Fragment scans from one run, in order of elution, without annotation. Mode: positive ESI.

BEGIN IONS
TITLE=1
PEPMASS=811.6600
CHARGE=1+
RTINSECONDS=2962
183.999 100
184.981 4
627.551 5
628.560 12
751.539 32
752.549 77
753.542 5
793.743 19
END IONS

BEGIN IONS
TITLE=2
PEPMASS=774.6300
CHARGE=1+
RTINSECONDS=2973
184.001 100
184.990 17
186.005 5
633.521 10
651.531 5
731.507 56
END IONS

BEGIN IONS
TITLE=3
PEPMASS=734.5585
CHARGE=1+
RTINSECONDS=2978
184.019 100
294.270 13
END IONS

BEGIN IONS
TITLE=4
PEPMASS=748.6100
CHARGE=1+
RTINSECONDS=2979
184.011 100
185.003 25
186.024 10
364.245 34
385.230 12
730.514 6
END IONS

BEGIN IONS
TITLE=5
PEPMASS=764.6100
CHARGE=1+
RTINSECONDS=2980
184.014 100
185.012 28
185.992 11
END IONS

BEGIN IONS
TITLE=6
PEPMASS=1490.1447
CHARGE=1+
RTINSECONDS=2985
718.652 22
720.657 14
732.674 28
744.627 62
746.644 100
758.606 28
760.666 9
770.794 11
772.682 74
1431.201 9
END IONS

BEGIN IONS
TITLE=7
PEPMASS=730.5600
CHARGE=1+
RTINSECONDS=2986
184.007 20
338.235 24
339.240 18
390.267 21
391.275 33
392.279 81
393.273 100
394.252 61
589.553 95
712.573 38
END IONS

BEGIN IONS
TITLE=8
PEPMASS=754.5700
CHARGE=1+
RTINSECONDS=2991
362.286 6
392.315 14
393.306 22
394.311 13
613.570 100
736.562 8
END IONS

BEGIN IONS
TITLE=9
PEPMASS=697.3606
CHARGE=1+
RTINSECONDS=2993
305.257 18
323.279 100
339.971 23
641.447 5
680.253 87
END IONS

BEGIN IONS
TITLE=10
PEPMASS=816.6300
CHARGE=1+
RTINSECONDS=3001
184.017 100
185.013 20
186.001 7
432.325 16
631.593 13
757.530 10
END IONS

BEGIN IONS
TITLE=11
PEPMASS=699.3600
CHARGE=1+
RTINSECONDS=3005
305.258 8
306.254 4
307.345 5
323.263 54
324.287 24
325.275 32
340.025 9
340.951 7
341.972 14
682.212 100
END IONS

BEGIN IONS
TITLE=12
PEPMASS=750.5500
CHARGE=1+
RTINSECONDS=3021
184.010 7
359.232 10
361.256 12
364.244 100
387.272 42
390.263 52
392.275 35
609.553 24
707.510 20
732.553 29
END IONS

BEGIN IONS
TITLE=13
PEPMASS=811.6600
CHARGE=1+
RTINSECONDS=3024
184.030 100
628.568 9
751.588 18
752.549 55
753.584 6
793.682 20
END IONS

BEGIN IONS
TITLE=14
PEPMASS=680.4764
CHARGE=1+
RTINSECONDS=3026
311.267 72
323.367 9
369.356 14
370.377 13
537.483 8
539.620 20
623.573 13
624.413 100
662.460 43
663.506 28
END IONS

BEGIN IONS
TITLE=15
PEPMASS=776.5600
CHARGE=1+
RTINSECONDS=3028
184.017 19
385.264 37
387.263 4
390.267 11
392.268 100
392.986 4
591.554 6
635.586 9
733.538 6
758.585 15
END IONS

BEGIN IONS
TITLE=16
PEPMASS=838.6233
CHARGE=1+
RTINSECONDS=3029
184.010 100
184.927 5
653.583 86
778.572 10
779.589 6
END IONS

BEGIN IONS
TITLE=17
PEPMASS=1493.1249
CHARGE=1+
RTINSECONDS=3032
606.691 20
705.687 19
732.583 53
733.630 41
746.629 100
747.588 82
760.664 58
761.701 47
788.552 21
1434.242 22
END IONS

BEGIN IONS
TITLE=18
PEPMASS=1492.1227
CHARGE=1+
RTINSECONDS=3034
605.641 25
720.674 8
732.560 35
746.640 100
758.656 10
760.593 64
774.685 9
788.728 12
972.772 8
1433.141 8
END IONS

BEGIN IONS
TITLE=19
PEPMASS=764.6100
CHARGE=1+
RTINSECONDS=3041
184.027 100
185.019 28
186.011 12
378.259 8
584.570 5
623.532 11
END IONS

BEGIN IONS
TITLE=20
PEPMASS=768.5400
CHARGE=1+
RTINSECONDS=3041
184.006 20
627.570 100
709.534 8
725.512 30
END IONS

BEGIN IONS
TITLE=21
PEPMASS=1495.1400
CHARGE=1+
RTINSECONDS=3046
706.672 20
734.630 98
735.635 86
748.750 30
760.616 79
761.616 100
762.594 25
774.728 26
788.680 24
789.662 25
END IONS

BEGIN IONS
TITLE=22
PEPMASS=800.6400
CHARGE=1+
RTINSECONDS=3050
183.989 100
184.994 19
185.980 5
659.583 6
757.523 18
END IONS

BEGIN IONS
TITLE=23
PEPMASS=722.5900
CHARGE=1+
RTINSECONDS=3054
184.072 100
185.076 26
186.077 12
END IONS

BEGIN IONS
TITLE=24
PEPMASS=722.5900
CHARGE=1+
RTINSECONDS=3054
184.031 100
185.014 34
186.012 14
359.222 13
364.237 36
370.993 11
580.593 9
581.580 76
663.465 25
705.506 8
END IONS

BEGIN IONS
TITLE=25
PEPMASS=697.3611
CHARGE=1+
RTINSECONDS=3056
305.313 18
323.302 100
340.020 27
679.513 9
680.326 84
END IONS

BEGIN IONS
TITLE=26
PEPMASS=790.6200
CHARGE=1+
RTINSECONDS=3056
184.014 100
185.011 25
186.039 8
406.298 5
605.563 14
610.610 6
649.534 6
END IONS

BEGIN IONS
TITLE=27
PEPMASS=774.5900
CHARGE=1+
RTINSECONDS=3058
184.020 100
184.974 10
385.245 4
390.245 14
605.538 5
631.567 5
632.596 6
633.591 56
731.495 11
END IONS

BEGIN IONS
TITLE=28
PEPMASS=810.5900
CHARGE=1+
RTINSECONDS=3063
184.003 71
625.546 7
627.543 18
669.599 6
750.624 11
751.546 100
752.609 4
END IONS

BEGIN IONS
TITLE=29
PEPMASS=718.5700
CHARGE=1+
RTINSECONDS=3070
183.992 100
378.250 7
379.241 12
380.240 7
478.306 5
577.511 57
700.561 5
END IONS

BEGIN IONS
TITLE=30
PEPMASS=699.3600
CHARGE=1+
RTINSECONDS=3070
280.336 9
305.374 13
307.328 5
323.270 66
325.313 38
339.998 14
341.970 15
643.509 5
681.577 21
682.356 100
END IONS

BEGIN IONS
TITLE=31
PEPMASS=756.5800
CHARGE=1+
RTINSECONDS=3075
184.009 7
363.286 17
364.266 37
365.265 30
392.287 65
393.276 100
394.274 59
615.586 34
697.505 19
738.598 37
END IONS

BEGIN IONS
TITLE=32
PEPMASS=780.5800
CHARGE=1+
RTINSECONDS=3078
364.273 63
388.277 10
390.265 29
392.280 25
393.294 26
394.278 13
417.324 33
418.282 13
639.593 100
762.604 25
END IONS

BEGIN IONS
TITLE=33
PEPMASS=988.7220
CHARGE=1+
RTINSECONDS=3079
566.641 13
603.588 22
646.602 48
654.793 12
664.694 26
779.683 11
826.965 15
928.412 13
932.381 13
970.774 100
END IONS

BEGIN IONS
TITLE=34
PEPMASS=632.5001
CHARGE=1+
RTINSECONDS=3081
265.218 38
293.233 35
447.315 27
503.223 100
558.774 20
559.453 30
577.272 24
613.619 34
614.668 77
615.493 62
END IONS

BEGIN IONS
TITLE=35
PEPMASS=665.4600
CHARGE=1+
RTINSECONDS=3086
552.381 6
553.388 13
608.468 22
609.417 100
END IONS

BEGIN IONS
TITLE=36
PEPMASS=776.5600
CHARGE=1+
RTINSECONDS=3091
184.036 22
385.265 37
387.310 5
390.275 11
392.282 100
591.589 9
635.587 10
733.553 13
758.573 16
END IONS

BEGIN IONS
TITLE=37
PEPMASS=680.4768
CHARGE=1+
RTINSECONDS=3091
184.026 11
262.313 5
311.349 6
500.467 5
539.582 8
568.361 10
623.440 13
624.374 100
662.574 82
663.557 20
END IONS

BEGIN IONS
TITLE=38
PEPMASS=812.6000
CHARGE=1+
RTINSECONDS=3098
184.029 78
185.016 6
627.555 100
628.534 6
752.561 23
753.549 14
END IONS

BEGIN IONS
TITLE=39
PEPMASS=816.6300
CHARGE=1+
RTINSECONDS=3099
184.007 100
185.004 19
186.023 6
631.571 62
675.549 4
757.517 26
773.569 5
END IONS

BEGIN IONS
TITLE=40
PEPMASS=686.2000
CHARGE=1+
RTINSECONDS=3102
91.057 33
149.044 87
221.084 50
225.042 60
285.008 44
341.016 44
343.014 49
359.026 100
360.027 49
361.024 87
END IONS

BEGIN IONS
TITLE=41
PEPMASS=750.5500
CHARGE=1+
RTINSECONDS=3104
184.036 7
359.273 10
361.269 14
364.246 100
365.253 6
387.291 46
390.280 58
392.297 35
609.569 22
732.562 28
END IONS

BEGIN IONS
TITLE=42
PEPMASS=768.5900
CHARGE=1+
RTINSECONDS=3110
184.007 20
627.526 100
628.236 4
709.536 13
725.504 6
END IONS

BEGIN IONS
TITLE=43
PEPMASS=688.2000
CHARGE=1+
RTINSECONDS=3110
342.978 15
345.003 7
357.045 20
358.055 9
359.023 9
429.091 16
430.091 24
431.076 100
432.073 57
433.071 89
END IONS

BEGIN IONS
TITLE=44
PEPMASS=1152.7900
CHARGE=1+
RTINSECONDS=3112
648.653 18
666.639 100
667.245 5
828.636 16
990.758 27
1134.814 5
END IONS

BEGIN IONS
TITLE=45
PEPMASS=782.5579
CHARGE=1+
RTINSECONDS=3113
184.006 51
390.292 10
392.264 16
393.275 24
394.293 12
599.514 16
602.603 8
641.590 53
723.519 100
764.614 8
END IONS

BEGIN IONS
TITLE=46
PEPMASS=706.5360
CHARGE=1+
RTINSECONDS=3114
184.047 100
579.399 6
580.407 21
END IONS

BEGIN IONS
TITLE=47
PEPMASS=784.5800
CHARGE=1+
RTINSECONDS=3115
184.010 100
184.975 4
600.496 4
601.513 6
622.646 14
643.580 26
724.514 36
725.527 45
END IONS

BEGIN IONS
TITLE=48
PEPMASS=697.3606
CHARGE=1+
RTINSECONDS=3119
305.280 15
323.287 100
339.971 26
573.658 4
641.523 24
679.700 11
680.340 84
END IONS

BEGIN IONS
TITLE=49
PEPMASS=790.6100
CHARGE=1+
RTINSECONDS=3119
184.030 64
185.008 17
186.041 6
605.559 100
606.311 4
649.540 16
END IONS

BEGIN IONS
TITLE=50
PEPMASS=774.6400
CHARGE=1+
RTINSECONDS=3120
184.024 100
184.982 15
185.995 4
390.263 5
633.576 10
731.532 6
END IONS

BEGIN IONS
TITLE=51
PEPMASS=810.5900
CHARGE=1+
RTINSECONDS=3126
183.998 82
625.517 14
627.534 17
648.644 6
655.629 9
669.656 23
750.646 12
751.523 100
752.529 4
END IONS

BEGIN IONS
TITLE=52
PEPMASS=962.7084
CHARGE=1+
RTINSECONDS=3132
311.354 23
402.211 15
620.791 20
638.964 25
663.654 21
826.718 18
889.758 24
902.580 16
944.756 100
950.169 39
END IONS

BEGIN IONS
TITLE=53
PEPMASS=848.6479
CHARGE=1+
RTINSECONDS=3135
183.995 100
663.726 6
707.602 58
788.592 13
789.651 9
END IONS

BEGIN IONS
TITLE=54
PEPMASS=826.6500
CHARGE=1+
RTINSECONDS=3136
184.000 100
184.996 21
185.988 5
627.549 52
664.636 5
685.606 7
766.534 4
767.532 7
END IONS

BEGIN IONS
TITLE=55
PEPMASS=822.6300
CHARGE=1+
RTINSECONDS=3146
184.024 100
681.587 76
763.588 21
END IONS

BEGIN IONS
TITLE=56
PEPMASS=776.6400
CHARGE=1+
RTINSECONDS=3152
184.043 100
185.018 23
186.008 9
385.272 15
390.262 4
392.291 42
733.540 9
758.567 8
END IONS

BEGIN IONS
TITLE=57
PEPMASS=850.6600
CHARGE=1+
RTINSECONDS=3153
184.010 100
185.001 14
709.624 11
END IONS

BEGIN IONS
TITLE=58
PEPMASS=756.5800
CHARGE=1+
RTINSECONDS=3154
339.264 6
367.311 27
390.280 100
392.269 7
393.290 11
394.294 7
418.301 30
615.595 13
697.531 5
738.607 20
END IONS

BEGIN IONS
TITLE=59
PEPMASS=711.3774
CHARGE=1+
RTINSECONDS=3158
319.283 19
337.290 100
339.976 22
655.487 10
694.263 77
END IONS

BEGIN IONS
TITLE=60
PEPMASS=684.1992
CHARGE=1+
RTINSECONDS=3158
149.044 39
221.083 35
225.042 37
239.094 20
266.283 15
285.008 38
299.060 19
341.016 49
355.068 25
359.026 100
END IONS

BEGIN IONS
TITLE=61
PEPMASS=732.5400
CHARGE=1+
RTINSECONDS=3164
183.998 100
364.219 28
365.244 41
366.233 23
368.298 13
369.303 10
392.217 10
393.258 15
591.537 16
714.560 18
END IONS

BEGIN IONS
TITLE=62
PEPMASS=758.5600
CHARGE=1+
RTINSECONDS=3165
184.023 100
368.305 5
390.241 12
391.250 20
392.262 12
419.283 7
420.277 5
596.611 19
617.580 10
740.613 8
END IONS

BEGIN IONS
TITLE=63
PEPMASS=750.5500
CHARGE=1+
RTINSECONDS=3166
184.072 100
185.076 26
186.077 13
387.286 6
END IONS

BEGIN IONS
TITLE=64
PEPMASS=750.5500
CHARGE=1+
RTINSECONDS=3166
184.027 50
185.035 15
359.241 9
361.260 14
364.233 100
387.287 50
390.258 56
392.271 36
609.558 20
732.556 35
END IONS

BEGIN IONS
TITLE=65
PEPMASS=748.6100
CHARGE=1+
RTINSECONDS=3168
184.031 100
185.019 11
364.231 16
385.259 6
607.582 20
END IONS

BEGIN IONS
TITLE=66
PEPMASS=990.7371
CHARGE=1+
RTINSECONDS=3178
648.718 13
666.656 100
828.768 16
972.825 8
END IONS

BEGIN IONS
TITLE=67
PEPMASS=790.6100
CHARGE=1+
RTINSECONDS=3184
184.033 30
185.017 8
605.565 100
649.521 11
END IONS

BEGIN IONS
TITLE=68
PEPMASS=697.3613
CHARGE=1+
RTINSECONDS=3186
305.260 13
323.283 73
339.969 17
585.421 9
641.487 100
678.889 5
680.226 71
END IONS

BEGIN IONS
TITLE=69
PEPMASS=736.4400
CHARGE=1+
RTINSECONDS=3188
184.007 100
185.008 29
186.052 8
321.968 17
361.349 11
362.346 29
379.362 26
380.352 78
612.694 11
719.284 58
END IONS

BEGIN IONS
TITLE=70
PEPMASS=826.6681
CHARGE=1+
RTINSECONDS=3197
184.022 100
184.977 11
627.550 29
685.623 10
808.705 13
END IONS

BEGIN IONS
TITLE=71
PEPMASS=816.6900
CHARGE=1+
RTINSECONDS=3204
184.000 100
185.001 23
186.002 14
797.706 9
798.690 18
END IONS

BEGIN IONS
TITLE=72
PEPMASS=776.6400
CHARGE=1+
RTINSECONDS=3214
184.012 100
185.012 26
186.004 10
385.250 6
392.279 18
652.620 18
END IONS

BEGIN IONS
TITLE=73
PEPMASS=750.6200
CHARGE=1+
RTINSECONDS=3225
184.033 100
185.035 28
186.047 11
364.253 22
387.298 11
390.281 12
392.252 6
732.559 8
END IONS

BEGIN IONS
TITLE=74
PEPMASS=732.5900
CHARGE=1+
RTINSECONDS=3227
184.073 25
340.287 5
392.307 14
393.311 24
394.315 15
591.597 100
714.597 8
END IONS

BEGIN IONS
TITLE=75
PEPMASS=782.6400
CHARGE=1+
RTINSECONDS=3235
420.339 6
421.336 11
422.324 6
590.630 6
602.605 100
604.627 11
620.637 46
641.604 9
723.510 7
764.619 5
END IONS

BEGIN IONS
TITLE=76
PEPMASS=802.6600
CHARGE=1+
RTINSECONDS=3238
184.008 100
185.012 16
442.258 5
603.555 5
660.623 5
661.611 56
679.673 5
759.529 67
760.528 11
784.555 6
END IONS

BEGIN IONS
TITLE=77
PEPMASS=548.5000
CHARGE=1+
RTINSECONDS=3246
264.245 7
475.361 100
530.587 18
531.499 23
END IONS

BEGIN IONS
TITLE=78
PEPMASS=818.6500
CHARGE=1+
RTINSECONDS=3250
184.031 100
185.014 17
186.017 5
633.621 14
759.570 8
END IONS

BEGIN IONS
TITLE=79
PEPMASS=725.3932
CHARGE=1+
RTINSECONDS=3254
333.302 25
339.992 19
351.311 100
361.250 5
362.264 6
364.239 19
365.234 15
708.223 64
END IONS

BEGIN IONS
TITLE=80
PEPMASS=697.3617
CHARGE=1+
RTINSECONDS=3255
305.326 14
323.257 89
339.944 23
529.356 4
641.439 32
680.099 100
END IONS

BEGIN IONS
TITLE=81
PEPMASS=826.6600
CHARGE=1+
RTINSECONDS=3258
184.028 100
184.990 9
627.547 34
685.632 16
767.552 4
808.644 6
END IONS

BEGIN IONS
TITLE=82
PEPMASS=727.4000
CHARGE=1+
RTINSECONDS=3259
333.331 22
335.346 13
340.020 15
341.958 16
351.310 90
352.335 39
353.403 59
364.241 15
709.738 22
710.360 100
END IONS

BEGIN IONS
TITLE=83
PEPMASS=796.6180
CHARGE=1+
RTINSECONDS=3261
184.018 94
185.002 4
613.670 7
614.696 5
615.647 9
616.641 8
655.584 62
736.607 8
737.565 100
753.514 5
END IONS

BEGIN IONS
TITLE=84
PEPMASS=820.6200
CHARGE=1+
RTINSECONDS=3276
183.995 100
185.011 6
434.305 5
435.336 4
460.348 11
549.497 5
635.609 7
679.560 18
761.568 13
802.739 5
END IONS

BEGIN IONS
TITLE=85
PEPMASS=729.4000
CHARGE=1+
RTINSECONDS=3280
340.273 20
351.318 20
352.333 47
353.309 69
390.254 96
391.244 100
392.264 53
393.275 43
711.498 57
712.369 93
END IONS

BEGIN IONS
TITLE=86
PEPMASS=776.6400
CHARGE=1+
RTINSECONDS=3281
184.001 100
185.000 27
186.002 9
385.247 26
390.269 11
392.288 73
591.561 11
634.646 9
635.606 71
758.561 13
END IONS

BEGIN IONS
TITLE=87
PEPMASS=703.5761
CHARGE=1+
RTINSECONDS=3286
184.030 100
339.252 12
340.269 13
364.242 49
365.247 44
685.573 30
END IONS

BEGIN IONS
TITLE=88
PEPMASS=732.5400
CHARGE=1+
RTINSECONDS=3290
184.027 100
340.251 5
392.281 11
393.283 19
394.280 12
591.566 63
714.596 6
END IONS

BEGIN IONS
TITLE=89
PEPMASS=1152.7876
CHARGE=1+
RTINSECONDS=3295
630.731 5
648.696 25
666.615 5
972.796 14
990.811 4
1134.788 100
END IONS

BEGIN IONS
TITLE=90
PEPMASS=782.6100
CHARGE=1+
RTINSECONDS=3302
184.001 23
363.271 19
391.322 38
392.283 100
420.306 77
599.513 9
602.600 15
641.584 50
723.497 51
764.618 26
END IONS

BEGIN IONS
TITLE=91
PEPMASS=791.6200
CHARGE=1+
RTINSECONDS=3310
183.998 67
184.990 13
186.000 4
605.601 11
606.560 100
650.526 11
END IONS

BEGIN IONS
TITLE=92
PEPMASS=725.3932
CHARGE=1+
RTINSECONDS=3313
333.338 27
339.975 20
351.335 100
364.248 9
365.309 7
707.582 10
708.364 57
END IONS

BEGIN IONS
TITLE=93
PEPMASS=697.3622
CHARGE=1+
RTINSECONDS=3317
305.277 13
323.300 96
340.004 19
573.596 7
623.546 4
641.491 22
678.959 8
680.096 100
END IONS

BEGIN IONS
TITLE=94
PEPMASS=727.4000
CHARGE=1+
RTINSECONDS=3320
333.288 22
341.970 12
351.272 73
352.437 39
353.328 35
364.248 31
365.233 19
586.627 20
668.485 23
710.177 100
END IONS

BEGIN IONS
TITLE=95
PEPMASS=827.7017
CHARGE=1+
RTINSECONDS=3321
184.002 100
184.969 4
628.536 10
685.603 5
686.607 44
809.681 17
END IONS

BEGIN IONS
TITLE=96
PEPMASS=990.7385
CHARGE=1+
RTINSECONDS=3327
380.197 12
640.535 12
648.662 35
650.634 13
666.675 29
723.465 18
810.762 28
955.944 31
972.802 100
973.667 50
END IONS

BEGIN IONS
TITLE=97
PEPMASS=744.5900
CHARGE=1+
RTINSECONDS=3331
184.011 90
339.241 7
353.265 4
378.230 10
392.244 16
406.272 30
420.293 9
504.320 7
603.518 100
726.552 10
END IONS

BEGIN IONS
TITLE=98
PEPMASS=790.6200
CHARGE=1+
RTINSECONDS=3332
183.994 100
184.981 14
605.551 44
649.511 8
END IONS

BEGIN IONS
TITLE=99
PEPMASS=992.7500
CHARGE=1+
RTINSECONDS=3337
605.476 11
635.619 12
668.706 48
691.737 13
856.643 28
857.814 14
974.977 100
975.859 35
982.889 35
984.208 15
END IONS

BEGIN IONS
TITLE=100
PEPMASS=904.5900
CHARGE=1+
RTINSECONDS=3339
184.019 100
185.020 26
186.089 9
593.532 8
603.606 6
604.570 7
605.611 13
768.641 8
773.641 13
887.633 16
END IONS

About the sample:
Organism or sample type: Homo sapiens
Mass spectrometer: LTQ Orbitrap Velos
Preparation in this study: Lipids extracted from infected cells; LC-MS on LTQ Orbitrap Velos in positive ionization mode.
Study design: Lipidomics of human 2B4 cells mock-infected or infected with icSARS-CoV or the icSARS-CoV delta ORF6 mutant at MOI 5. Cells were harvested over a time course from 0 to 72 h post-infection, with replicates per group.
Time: 72 h post-infection
Treatment: icSARS-CoV infection
Dose: MOI 5
Method: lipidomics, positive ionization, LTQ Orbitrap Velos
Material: cells
Strain: 2B4
Study: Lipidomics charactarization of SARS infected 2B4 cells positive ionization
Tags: proteomics
